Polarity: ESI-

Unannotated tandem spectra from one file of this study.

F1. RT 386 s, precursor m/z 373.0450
• 373.045  100

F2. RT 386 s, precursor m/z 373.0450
• 373.046  79
• 357.014  100
• 225.007  30

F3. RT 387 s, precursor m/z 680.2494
• 680.250  100
• 611.181  60
• 176.035  21
• 175.027  18

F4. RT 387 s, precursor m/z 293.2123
• 293.212  100
• 202.079  5

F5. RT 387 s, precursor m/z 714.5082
• 714.508  100

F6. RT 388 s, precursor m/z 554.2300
• 554.230  100

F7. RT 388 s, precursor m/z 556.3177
• 556.318  100

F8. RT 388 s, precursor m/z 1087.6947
• 1087.695  100

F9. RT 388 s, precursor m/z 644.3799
• 644.380  100

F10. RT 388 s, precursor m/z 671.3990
• 671.399  100

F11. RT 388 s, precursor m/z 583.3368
• 583.337  62
• 506.325  5
• 281.249  3
• 202.079  4
• 61.988  100

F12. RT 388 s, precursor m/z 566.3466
• 566.347  100

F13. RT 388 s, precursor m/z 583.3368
• 583.336  56
• 506.325  5
• 61.988  100

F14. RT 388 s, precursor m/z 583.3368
• 583.336  53
• 506.325  5
• 281.249  3
• 202.079  3
• 61.988  100

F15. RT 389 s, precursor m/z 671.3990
• 608.404  75
• 483.355  34
• 391.225  50
• 279.233  29
• 255.233  100
• 202.079  46
• 152.996  40
• 78.959  23

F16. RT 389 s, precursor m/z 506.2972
• 281.249  100
• 224.069  8
• 61.988  43

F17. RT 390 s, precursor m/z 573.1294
• 573.129  100

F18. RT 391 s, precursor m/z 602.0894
• 602.089  100

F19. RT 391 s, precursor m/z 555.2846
• 555.284  100
• 225.007  7

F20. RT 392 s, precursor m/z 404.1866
• 404.187  100

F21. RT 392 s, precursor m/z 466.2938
• 466.294  100

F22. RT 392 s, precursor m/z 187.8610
• 187.861  100

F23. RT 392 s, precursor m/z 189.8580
• 189.858  81
• 161.876  48
• 143.865  100

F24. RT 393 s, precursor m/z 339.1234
• 339.123  9
• 299.250  2
• 298.247  21
• 297.244  100

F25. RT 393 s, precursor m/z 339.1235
• 339.124  100
• 296.069  13

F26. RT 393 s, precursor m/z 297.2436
• 297.244  100

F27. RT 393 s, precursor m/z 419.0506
• 419.051  100

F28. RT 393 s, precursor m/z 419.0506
• 373.045  100
• 357.013  40
• 202.079  45

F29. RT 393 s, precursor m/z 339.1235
• 339.124  100
• 296.069  12
• 283.061  5

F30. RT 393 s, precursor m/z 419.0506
• 373.045  100
• 357.014  40
• 202.079  47
